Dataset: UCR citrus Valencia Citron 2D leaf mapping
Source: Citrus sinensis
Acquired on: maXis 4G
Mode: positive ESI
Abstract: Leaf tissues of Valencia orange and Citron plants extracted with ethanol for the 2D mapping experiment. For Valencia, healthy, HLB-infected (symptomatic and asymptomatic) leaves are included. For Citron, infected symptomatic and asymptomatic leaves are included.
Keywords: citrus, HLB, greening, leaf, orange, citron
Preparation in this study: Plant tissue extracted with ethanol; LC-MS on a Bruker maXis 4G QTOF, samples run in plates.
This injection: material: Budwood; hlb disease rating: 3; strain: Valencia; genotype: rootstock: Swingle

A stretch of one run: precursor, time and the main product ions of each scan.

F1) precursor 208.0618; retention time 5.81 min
-----
  [208.063,26]
  [194.050,38]
  [185.047,100]
  [184.968,10]
  [170.022,11]
  [167.010,8]
  [162.012,7]
  [151.013,7]
  [137.024,7]
  [125.985,11]
-----

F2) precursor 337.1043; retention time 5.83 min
-----
  [337.104,100]
  [324.889,13]
  [317.177,13]
  [312.919,16]
  [305.083,39]
  [297.912,14]
  [290.903,10]
  [209.063,11]
  [174.852,10]
  [117.996,10]
-----

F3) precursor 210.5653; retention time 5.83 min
-----
  [209.063,16]
  [208.064,67]
  [199.059,28]
  [197.056,57]
  [194.050,63]
  [185.044,100]
  [184.965,15]
  [184.055,22]
  [176.040,13]
  [84.958,18]
-----

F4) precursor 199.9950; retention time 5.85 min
-----
  [199.997,100]
  [197.056,33]
  [194.990,22]
  [185.048,47]
  [176.973,19]
  [176.042,24]
  [176.002,22]
  [158.971,27]
  [135.969,17]
  [84.959,36]
-----

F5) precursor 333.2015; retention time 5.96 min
-----
  [333.202,100]
  [331.213,6]
  [329.852,7]
  [294.917,12]
  [254.087,5]
  [210.979,7]
  [185.975,5]
  [185.029,5]
  [173.071,5]
  [149.059,6]
-----

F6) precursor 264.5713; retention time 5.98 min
-----
  [261.946,35]
  [250.060,100]
  [244.035,53]
  [241.049,39]
  [237.060,31]
  [234.044,51]
  [226.026,41]
  [217.022,38]
  [203.027,37]
  [188.002,30]
-----

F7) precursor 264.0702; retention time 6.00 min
-----
  [253.060,60]
  [245.049,33]
  [244.031,29]
  [235.037,28]
  [234.044,40]
  [226.030,100]
  [217.025,36]
  [203.027,22]
  [184.037,25]
  [134.944,21]
-----

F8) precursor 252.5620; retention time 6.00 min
-----
  [250.059,46]
  [245.050,51]
  [241.053,73]
  [235.035,95]
  [234.939,27]
  [226.029,100]
  [217.035,25]
  [212.027,40]
  [207.983,25]
  [194.020,24]
-----

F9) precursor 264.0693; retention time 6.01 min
-----
  [253.064,50]
  [249.780,39]
  [245.049,33]
  [244.028,55]
  [235.029,97]
  [234.042,46]
  [226.036,100]
  [217.023,46]
  [215.007,32]
  [212.030,51]
-----

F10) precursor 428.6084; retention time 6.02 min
-----
  [426.113,16]
  [418.115,11]
  [417.101,100]
  [405.043,9]
  [402.076,17]
  [389.116,23]
  [387.059,21]
  [373.085,10]
  [359.078,16]
  [324.028,9]
-----

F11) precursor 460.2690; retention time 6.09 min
-----
  [460.266,52]
  [416.210,17]
  [415.210,78]
  [397.207,8]
  [370.874,8]
  [282.148,8]
  [281.138,25]
  [232.051,11]
  [135.078,42]
  [119.085,100]
-----

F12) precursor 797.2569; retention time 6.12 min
-----
  [540.168,8]
  [539.166,28]
  [536.660,2]
  [536.163,4]
  [425.122,2]
  [416.119,4]
  [300.091,4]
  [299.089,22]
  [282.080,16]
  [281.077,100]
-----

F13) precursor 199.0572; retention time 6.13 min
-----
  [197.058,20]
  [194.990,9]
  [194.049,38]
  [188.050,10]
  [185.046,100]
  [185.019,11]
  [176.982,13]
  [176.040,83]
  [174.971,39]
  [167.037,16]
-----

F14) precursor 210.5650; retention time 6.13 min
-----
  [208.061,33]
  [199.060,8]
  [197.051,8]
  [194.050,21]
  [188.050,10]
  [185.047,61]
  [176.979,4]
  [176.040,100]
  [167.033,12]
  [158.029,6]
-----

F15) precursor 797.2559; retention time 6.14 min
-----
  [540.171,12]
  [539.168,42]
  [322.104,3]
  [300.092,3]
  [299.089,23]
  [282.081,17]
  [281.077,100]
-----

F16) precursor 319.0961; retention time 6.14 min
-----
  [314.084,11]
  [306.090,17]
  [305.084,100]
  [305.046,11]
  [296.081,94]
  [287.070,37]
  [281.075,36]
  [278.075,15]
  [259.096,43]
  [229.048,14]
-----

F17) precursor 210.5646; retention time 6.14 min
-----
  [208.059,17]
  [199.059,8]
  [197.054,17]
  [194.053,17]
  [188.053,11]
  [185.046,86]
  [176.041,100]
  [167.036,24]
  [158.034,10]
  [156.046,6]
-----

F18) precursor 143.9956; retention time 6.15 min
-----
  [143.994,16]
  [141.033,11]
  [141.003,15]
  [122.018,100]
  [85.065,16]
  [84.959,9]
  [84.082,10]
-----

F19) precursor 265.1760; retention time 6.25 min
-----
  [265.175,100]
  [262.911,8]
  [260.921,4]
  [258.964,4]
  [256.039,4]
  [187.023,4]
  [148.039,5]
  [144.993,6]
  [132.052,13]
  [131.050,15]
-----

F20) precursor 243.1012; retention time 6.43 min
-----
  [243.098,100]
  [227.072,6]
  [221.922,7]
  [218.075,4]
  [213.082,5]
  [211.071,5]
  [189.053,16]
  [175.034,5]
  [153.036,5]
  [131.050,7]
-----

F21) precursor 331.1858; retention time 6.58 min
-----
  [331.189,100]
  [309.102,12]
  [248.939,11]
  [245.080,13]
  [227.065,24]
  [175.045,14]
  [169.046,9]
  [149.057,19]
  [96.068,8]
  [79.057,11]
-----

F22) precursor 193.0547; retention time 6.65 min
-----
  [190.069,28]
  [187.063,37]
  [181.057,19]
  [179.049,18]
  [178.058,100]
  [177.841,22]
  [166.019,19]
  [161.033,28]
  [149.035,16]
  [135.044,39]
-----

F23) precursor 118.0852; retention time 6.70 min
-----
  [118.085,100]
  [96.530,10]
-----

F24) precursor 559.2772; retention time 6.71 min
-----
  [559.277,100]
  [455.205,17]
  [373.192,25]
  [368.199,15]
  [367.193,36]
  [291.868,15]
  [187.097,25]
  [169.090,13]
  [111.043,16]
  [95.049,18]
-----

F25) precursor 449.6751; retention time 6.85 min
-----
  [449.678,100]
  [440.669,11]
  [418.154,9]
  [405.020,9]
  [292.198,9]
  [282.107,10]
  [252.100,11]
  [177.034,10]
  [130.048,47]
  [84.043,31]
-----

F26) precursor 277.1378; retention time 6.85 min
-----
  [277.136,100]
  [248.004,8]
  [245.046,8]
  [234.951,17]
  [188.967,8]
  [156.035,32]
  [149.014,10]
  [135.113,10]
  [131.000,8]
  [84.958,9]
-----

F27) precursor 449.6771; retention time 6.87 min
-----
  [449.675,100]
  [445.206,10]
  [441.172,8]
  [412.156,9]
  [282.112,12]
  [252.097,25]
  [177.026,7]
  [130.048,28]
  [84.044,28]
  [76.036,8]
-----

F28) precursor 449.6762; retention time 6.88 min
-----
  [449.676,100]
  [421.237,13]
  [418.163,21]
  [412.114,11]
  [401.204,11]
  [398.865,14]
  [391.051,11]
  [252.097,14]
  [130.048,63]
  [84.044,67]
-----

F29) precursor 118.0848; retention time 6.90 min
-----
  [118.086,100]
  [96.999,7]
  [77.022,10]
-----

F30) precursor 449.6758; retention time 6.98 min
-----
  [423.193,34]
  [405.165,38]
  [388.881,47]
  [386.904,57]
  [385.656,58]
  [370.899,41]
  [276.866,48]
  [253.112,40]
  [232.901,36]
  [130.048,100]
-----

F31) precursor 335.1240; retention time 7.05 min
-----
  [335.120,100]
  [317.879,16]
  [308.090,14]
  [303.960,17]
  [295.070,15]
  [284.912,15]
  [275.282,13]
  [266.117,14]
  [262.832,15]
  [200.072,16]
-----

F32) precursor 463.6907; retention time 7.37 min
-----
  [463.689,100]
  [459.220,17]
  [455.195,16]
  [396.104,13]
  [282.112,19]
  [273.106,23]
  [243.134,13]
  [177.055,12]
  [155.083,15]
  [130.049,43]
-----

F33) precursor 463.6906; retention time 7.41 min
-----
  [463.691,100]
  [455.176,10]
  [426.678,9]
  [426.172,13]
  [399.666,9]
  [399.172,12]
  [252.104,11]
  [177.036,17]
  [130.049,37]
  [84.047,10]
-----

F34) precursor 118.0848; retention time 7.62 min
-----
  [118.084,100]
  [95.034,13]
  [76.010,11]
-----

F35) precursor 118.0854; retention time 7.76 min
-----
  [118.085,100]
  [77.034,15]
-----

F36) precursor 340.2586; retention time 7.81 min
-----
  [338.103,18]
  [318.939,14]
  [312.914,15]
  [294.790,13]
  [211.107,14]
  [210.022,12]
  [116.992,33]
  [114.134,12]
  [113.132,17]
  [98.982,100]
-----

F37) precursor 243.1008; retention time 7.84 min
-----
  [243.098,100]
  [213.978,35]
  [195.960,25]
  [195.908,17]
  [190.961,46]
  [189.056,51]
  [172.949,29]
  [154.941,43]
  [136.931,35]
  [118.918,25]
-----

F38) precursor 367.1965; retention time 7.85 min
-----
  [367.198,100]
  [348.844,26]
  [325.068,14]
  [290.891,13]
  [278.900,20]
  [255.070,24]
  [232.858,13]
  [221.005,13]
  [214.008,14]
  [98.986,23]
-----

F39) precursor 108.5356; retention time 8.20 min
-----
  [89.001,48]
  [87.002,100]
  [82.996,96]
-----

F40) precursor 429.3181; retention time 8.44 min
-----
  [429.315,100]
  [389.852,17]
  [386.843,14]
  [351.765,13]
  [330.379,12]
  [320.897,13]
  [313.024,11]
  [310.909,10]
  [299.901,11]
  [199.960,13]
-----

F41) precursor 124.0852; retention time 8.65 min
-----
  [124.085,100]
  [109.034,7]
  [102.967,4]
  [100.033,8]
  [84.959,9]
-----

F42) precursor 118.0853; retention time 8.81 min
-----
  [118.120,14]
  [118.086,100]
  [118.022,7]
  [117.962,15]
  [117.064,5]
  [116.968,12]
-----

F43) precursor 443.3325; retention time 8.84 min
-----
  [443.331,100]
  [441.291,6]
  [403.178,17]
  [400.803,6]
  [400.018,6]
  [359.878,5]
  [356.864,5]
  [327.861,7]
  [312.838,6]
  [165.021,5]
-----

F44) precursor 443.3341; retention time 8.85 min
-----
  [443.335,100]
  [403.183,29]
  [397.336,9]
  [380.845,8]
  [379.300,10]
  [377.956,8]
  [377.013,9]
  [353.341,8]
  [319.971,13]
  [270.805,9]
-----

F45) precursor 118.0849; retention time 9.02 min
-----
  [118.086,100]
  [118.050,8]
  [117.957,10]
  [117.940,12]
  [116.972,17]
-----

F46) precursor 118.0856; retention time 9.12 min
-----
  [118.086,100]
  [103.027,6]
-----

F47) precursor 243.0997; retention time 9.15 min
-----
  [243.097,100]
  [241.098,29]
  [213.054,40]
  [211.067,29]
  [190.055,52]
  [189.054,39]
  [183.118,32]
  [161.077,39]
  [160.988,33]
  [114.985,35]
-----

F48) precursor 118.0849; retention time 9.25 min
-----
  [118.153,3]
  [118.121,19]
  [118.086,100]
  [117.976,6]
  [117.952,8]
  [117.886,5]
  [116.969,5]
-----

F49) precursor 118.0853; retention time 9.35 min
-----
  [118.084,100]
  [105.021,8]
  [94.938,7]
-----

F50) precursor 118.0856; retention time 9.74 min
-----
  [118.122,6]
  [118.084,100]
  [117.958,14]
  [116.967,10]
-----

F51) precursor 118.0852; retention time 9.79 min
-----
  [118.084,100]
  [108.856,5]
  [93.958,7]
-----

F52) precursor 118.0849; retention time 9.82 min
-----
  [118.083,100]
  [109.964,4]
  [104.938,3]
  [76.929,5]
-----

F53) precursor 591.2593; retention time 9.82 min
-----
  [591.260,100]
  [532.244,5]
  [531.229,6]
  [519.240,3]
  [488.250,6]
  [487.256,13]
  [487.206,3]
  [473.237,4]
  [459.240,3]
  [310.038,2]
-----

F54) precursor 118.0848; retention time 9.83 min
-----
  [118.086,100]
  [94.944,6]
-----

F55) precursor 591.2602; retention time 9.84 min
-----
  [591.261,100]
  [589.241,4]
  [532.236,4]
  [531.244,6]
  [488.250,4]
  [487.247,12]
  [474.237,3]
  [473.227,3]
  [445.235,4]
  [428.196,3]
-----

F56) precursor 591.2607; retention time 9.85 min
-----
  [591.261,100]
  [564.242,6]
  [533.257,19]
  [532.241,10]
  [506.218,7]
  [488.250,6]
  [487.245,17]
  [460.230,6]
  [447.218,7]
  [446.203,6]
-----

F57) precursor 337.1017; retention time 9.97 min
-----
  [337.106,100]
  [335.225,11]
  [294.163,10]
  [291.915,28]
  [288.150,14]
  [278.887,11]
  [272.884,9]
  [255.201,13]
  [229.082,10]
  [174.876,11]
-----

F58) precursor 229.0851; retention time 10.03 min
-----
  [229.083,100]
  [214.062,8]
  [211.173,7]
  [200.945,6]
  [186.956,5]
  [185.056,6]
  [181.977,12]
  [181.958,8]
  [175.037,13]
  [121.020,5]
-----

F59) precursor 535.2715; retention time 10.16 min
-----
  [535.270,100]
  [507.286,18]
  [490.792,8]
  [478.738,7]
  [448.224,8]
  [447.212,14]
  [414.748,7]
  [407.879,8]
  [405.205,16]
  [241.961,9]
-----

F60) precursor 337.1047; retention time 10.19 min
-----
  [337.101,100]
  [303.358,14]
  [303.178,17]
  [301.890,13]
  [287.141,14]
  [242.944,15]
  [214.122,13]
  [213.064,13]
  [173.994,14]
  [122.996,17]
-----
